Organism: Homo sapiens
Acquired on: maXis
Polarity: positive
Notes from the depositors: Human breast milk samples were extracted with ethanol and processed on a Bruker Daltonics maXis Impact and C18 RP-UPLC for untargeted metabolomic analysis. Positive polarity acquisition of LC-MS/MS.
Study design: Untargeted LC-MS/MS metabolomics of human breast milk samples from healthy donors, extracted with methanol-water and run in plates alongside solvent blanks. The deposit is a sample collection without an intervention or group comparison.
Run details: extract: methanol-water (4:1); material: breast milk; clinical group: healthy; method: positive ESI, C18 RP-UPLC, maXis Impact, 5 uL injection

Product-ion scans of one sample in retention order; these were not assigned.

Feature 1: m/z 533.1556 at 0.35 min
mz	Relative
182.033	136
191.040	404
200.044	289
263.060	239
272.065	485
281.071	284
321.048	161
344.088	117
353.091	498
362.098	1000

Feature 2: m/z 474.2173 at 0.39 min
mz	Relative
86.098	253
91.041	33
116.034	43
127.039	51
132.078	46
132.101	1000
133.058	38
133.104	81
145.050	111
163.057	46

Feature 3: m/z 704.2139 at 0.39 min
mz	Relative
145.049	41
163.060	121
272.065	27
281.070	18
325.112	39
353.091	45
362.097	296
363.100	26
365.105	1000
366.108	68

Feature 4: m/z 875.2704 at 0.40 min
mz	Relative
272.068	12
281.073	13
353.092	37
362.097	1000
363.098	65
364.092	20
533.153	106
533.655	47
534.151	19

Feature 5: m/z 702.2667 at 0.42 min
mz	Relative
145.050	137
163.060	432
272.064	87
281.070	69
325.112	197
343.123	44
353.092	141
362.096	1000
363.099	79
365.106	120

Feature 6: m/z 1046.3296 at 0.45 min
mz	Relative
163.061	40
325.115	51
343.125	53
360.150	23
362.096	1000
363.100	80
365.106	166
533.157	436
533.656	179
534.158	58

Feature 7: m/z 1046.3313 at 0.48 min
mz	Relative
145.052	24
325.113	46
343.127	32
362.097	1000
363.098	66
365.106	143
533.155	398
533.656	208
534.161	65
534.662	40

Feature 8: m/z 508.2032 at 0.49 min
mz	Relative
107.049	28
120.080	1000
121.084	46
131.050	30
149.062	53
163.057	29
166.086	675
167.090	95
279.035	20
365.103	101

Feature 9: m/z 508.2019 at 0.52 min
mz	Relative
120.080	1000
121.083	57
131.051	34
138.056	36
149.059	74
163.059	47
166.086	833
167.087	110
186.074	37
365.103	193

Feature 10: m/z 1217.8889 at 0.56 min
mz	Relative
163.061	84
325.115	94
343.122	120
362.096	1000
363.099	150
365.104	133
533.153	771
533.658	454
534.154	180
704.215	120

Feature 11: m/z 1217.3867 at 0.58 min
mz	Relative
163.059	63
325.115	105
343.120	72
362.096	1000
363.097	112
365.106	133
533.155	791
533.654	371
704.217	78
704.716	62

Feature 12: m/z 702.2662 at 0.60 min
mz	Relative
145.049	179
163.060	410
272.065	89
281.069	81
325.112	136
343.121	62
353.091	142
362.096	1000
363.097	83
365.104	131

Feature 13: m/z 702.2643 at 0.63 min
mz	Relative
145.049	133
163.060	339
272.065	122
281.071	80
325.114	126
344.088	59
353.092	154
362.097	1000
363.100	73
365.105	155

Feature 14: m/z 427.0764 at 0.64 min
mz	Relative
152.991	127
170.997	179
189.006	118
201.010	190
219.012	152
237.026	174
261.027	845
262.039	104
279.039	1000
280.044	163

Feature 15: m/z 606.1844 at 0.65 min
mz	Relative
264.068	216
265.077	87
272.066	164
279.039	77
281.073	148
353.093	275
362.097	1000
363.099	98
365.107	172
435.122	142

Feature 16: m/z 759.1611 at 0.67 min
mz	Relative
261.032	264
279.037	352
321.050	670
325.114	184
417.047	455
435.055	533
437.054	206
483.101	1000
484.098	161
603.142	428

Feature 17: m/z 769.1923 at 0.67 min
mz	Relative
261.027	196
279.035	239
321.047	377
365.108	133
393.068	171
427.074	428
483.099	1000
484.111	204
603.148	343
622.029	159

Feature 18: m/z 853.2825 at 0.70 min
mz	Relative
168.065	85
204.088	129
365.103	185
366.103	47
366.133	92
508.147	75
508.661	46
511.165	1000
512.167	151
513.167	54

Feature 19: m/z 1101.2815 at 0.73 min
mz	Relative
365.099	201
417.046	137
419.038	165
435.059	347
483.102	552
603.149	1000
604.154	179
723.191	172
759.161	271
760.170	142

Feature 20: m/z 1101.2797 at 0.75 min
mz	Relative
417.050	266
435.083	151
483.095	286
603.145	1000
604.149	155
663.152	103
723.192	166
758.943	75
759.159	361
761.171	159

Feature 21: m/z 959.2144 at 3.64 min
mz	Relative
183.149	212
189.119	59
211.145	240
286.177	1000
287.183	180
385.245	171
569.292	55
701.973	69
858.412	55
885.990	59

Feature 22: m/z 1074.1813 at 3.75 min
mz	Relative
183.147	85
211.143	229
286.176	1000
287.186	176
716.202	90
846.045	84
855.023	79
940.125	104
979.117	101
979.469	104

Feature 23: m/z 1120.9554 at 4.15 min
mz	Relative
169.132	818
298.177	657
426.234	728
711.403	676
729.396	596
784.936	1000
785.445	941
785.943	580
862.485	667
896.492	736

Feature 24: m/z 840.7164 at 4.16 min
mz	Relative
136.075	409
169.133	441
183.148	524
199.182	452
205.117	731
211.146	453
243.107	400
252.110	430
280.165	1000
448.226	503

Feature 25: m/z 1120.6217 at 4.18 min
mz	Relative
197.126	812
199.182	748
227.177	1000
426.233	672
598.319	729
784.936	809
785.441	754
814.957	574
862.469	906
895.989	698

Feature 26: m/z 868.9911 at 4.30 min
mz	Relative
169.133	461
183.150	496
199.181	898
205.119	690
227.175	766
252.111	483
280.166	1000
572.330	501
729.406	451
862.476	639

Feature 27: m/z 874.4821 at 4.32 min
mz	Relative
86.098	166
169.133	155
199.179	1000
211.142	210
227.175	322
228.136	166
280.159	250
448.224	192
598.319	188
862.471	153

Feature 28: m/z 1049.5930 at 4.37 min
mz	Relative
169.134	666
205.118	637
280.168	659
298.172	735
327.215	617
361.716	560
426.236	924
448.228	611
572.330	1000
862.475	811

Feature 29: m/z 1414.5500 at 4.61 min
mz	Relative
183.148	699
185.165	379
211.144	422
213.159	434
226.119	307
310.212	1000
423.296	262
453.246	284
552.312	287
1414.561	607

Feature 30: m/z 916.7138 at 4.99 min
mz	Relative
129.101	300
169.133	234
183.150	487
198.120	245
200.139	191
211.144	456
226.118	1000
227.121	270
323.167	263
327.164	170

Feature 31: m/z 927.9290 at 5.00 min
mz	Relative
169.134	341
183.149	428
198.125	529
211.145	485
226.117	1000
226.154	251
323.169	430
355.174	224
507.219	219
624.373	222

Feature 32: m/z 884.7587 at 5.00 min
mz	Relative
183.148	460
198.121	236
211.142	196
226.118	1000
323.169	322
354.176	189
448.224	205
511.284	167
624.370	162
873.547	189

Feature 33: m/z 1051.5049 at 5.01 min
mz	Relative
169.133	251
183.150	379
198.122	197
211.145	723
226.118	1000
323.172	272
340.201	166
366.142	236
436.256	265
456.266	173

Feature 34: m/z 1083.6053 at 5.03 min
mz	Relative
115.087	238
183.150	582
198.124	238
211.141	604
226.117	1000
260.105	233
323.169	402
425.252	237
436.257	261
511.289	282

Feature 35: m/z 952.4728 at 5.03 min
mz	Relative
183.151	346
197.130	210
211.143	430
226.118	1000
282.180	146
309.155	156
323.170	162
327.165	158
339.203	191
354.179	212

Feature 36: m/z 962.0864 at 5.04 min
mz	Relative
110.073	156
183.150	575
197.131	190
198.125	405
211.143	556
226.120	1000
323.171	320
327.168	173
436.249	195
511.293	158

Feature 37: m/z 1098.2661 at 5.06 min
mz	Relative
183.149	574
198.121	291
211.142	403
226.119	1000
227.122	300
323.173	320
354.175	301
436.254	324
511.285	344
624.374	329

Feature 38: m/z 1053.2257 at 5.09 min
mz	Relative
169.133	234
183.148	688
211.143	411
226.118	1000
327.166	216
339.207	244
354.178	320
422.237	206
453.247	305
512.286	211

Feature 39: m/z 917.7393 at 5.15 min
mz	Relative
101.073	184
169.133	266
183.148	273
198.124	368
211.144	243
226.117	1000
323.174	210
354.177	199
436.255	193
624.369	242

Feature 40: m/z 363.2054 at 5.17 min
mz	Relative
157.053	72
201.045	73
201.080	126
210.918	72
219.088	205
220.919	76
237.100	1000
238.107	133
247.928	68
325.201	68

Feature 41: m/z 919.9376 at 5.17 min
mz	Relative
183.149	505
197.127	215
211.146	428
226.118	1000
323.179	230
354.179	234
436.252	306
511.287	210
519.272	187
624.373	207

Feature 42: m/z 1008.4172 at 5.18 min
mz	Relative
183.150	399
198.124	231
211.144	443
226.118	1000
227.122	211
354.177	369
436.254	229
511.285	175
624.367	283
697.365	173

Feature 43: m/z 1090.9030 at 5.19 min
mz	Relative
183.148	468
211.143	623
226.119	1000
226.156	319
268.130	662
286.141	579
323.171	360
399.223	329
436.257	341
624.371	389

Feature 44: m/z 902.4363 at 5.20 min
mz	Relative
155.117	297
183.149	814
197.127	497
198.121	263
203.123	338
211.145	830
226.119	1000
323.174	285
354.178	357
507.222	389

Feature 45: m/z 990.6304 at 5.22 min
mz	Relative
183.148	553
197.131	260
211.142	335
226.117	1000
226.154	240
243.144	250
323.170	318
354.172	344
436.253	430
511.294	276

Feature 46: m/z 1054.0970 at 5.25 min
mz	Relative
155.118	409
183.150	625
197.127	401
203.121	691
211.143	456
226.119	1000
323.173	429
354.176	417
436.257	451
624.369	661

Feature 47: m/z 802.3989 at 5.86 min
mz	Relative
220.037	247
250.045	59
263.237	35
268.061	39
294.075	39
337.274	1000
338.279	226
466.126	36
556.303	107
766.369	36

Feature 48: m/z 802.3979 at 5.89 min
mz	Relative
220.036	323
250.048	60
337.272	1000
338.277	277
350.142	45
430.110	44
466.136	47
556.296	105
557.306	53
802.403	52

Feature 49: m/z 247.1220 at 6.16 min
mz	Relative
100.974	62
110.976	66
167.127	57
173.017	66
181.060	71
204.145	61
211.100	253
212.105	65
229.117	250
247.121	1000

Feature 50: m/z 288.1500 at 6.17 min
mz	Relative
84.970	88
93.076	97
110.977	132
211.100	271
229.111	390
247.123	647
265.132	1000
266.133	306
283.149	105
284.140	143

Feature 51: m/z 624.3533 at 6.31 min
mz	Relative
337.273	82
393.970	29
455.988	32
475.992	32
477.991	62
540.007	110
541.014	25
558.021	50
570.316	24
622.029	1000

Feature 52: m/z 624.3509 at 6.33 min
mz	Relative
331.957	20
337.272	58
393.969	26
455.990	43
475.993	29
477.988	60
540.006	109
541.011	25
558.017	59
622.029	1000

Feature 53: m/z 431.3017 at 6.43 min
mz	Relative
131.002	309
149.013	411
167.023	399
203.111	277
223.049	1000
275.154	935
293.163	283
294.195	455
331.178	695
349.191	709

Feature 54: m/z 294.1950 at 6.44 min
mz	Relative
112.990	83
131.002	490
135.000	70
149.012	425
167.022	500
223.051	274
239.133	334
257.142	277
275.154	1000
276.150	69

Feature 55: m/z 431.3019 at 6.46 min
mz	Relative
131.001	387
149.012	439
167.022	544
203.111	432
223.048	959
257.144	352
275.152	1000
293.164	412
331.179	727
349.190	692

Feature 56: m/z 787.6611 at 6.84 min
mz	Relative
184.073	1000
185.078	73
207.992	52
385.181	52
603.542	127
604.533	112
605.544	78
667.035	55
679.503	51
770.139	51

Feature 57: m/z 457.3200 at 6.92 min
mz	Relative
239.130	162
257.142	256
258.148	27
275.153	1000
276.156	139
277.152	27
277.187	47
293.163	421
294.166	46
311.175	45

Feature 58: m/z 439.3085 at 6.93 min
mz	Relative
201.183	48
239.133	153
240.135	26
257.143	259
258.146	33
275.152	1000
276.156	156
293.163	352
294.163	22
311.176	55

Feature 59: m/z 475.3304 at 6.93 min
mz	Relative
239.132	203
240.134	22
257.142	237
258.145	44
275.153	1000
276.157	127
293.162	326
294.164	36
311.174	33
457.315	29

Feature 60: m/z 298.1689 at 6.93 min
mz	Relative
95.086	43
239.133	176
257.141	265
258.145	45
275.152	1000
276.154	176
277.181	55
279.162	40
293.164	302
294.162	107
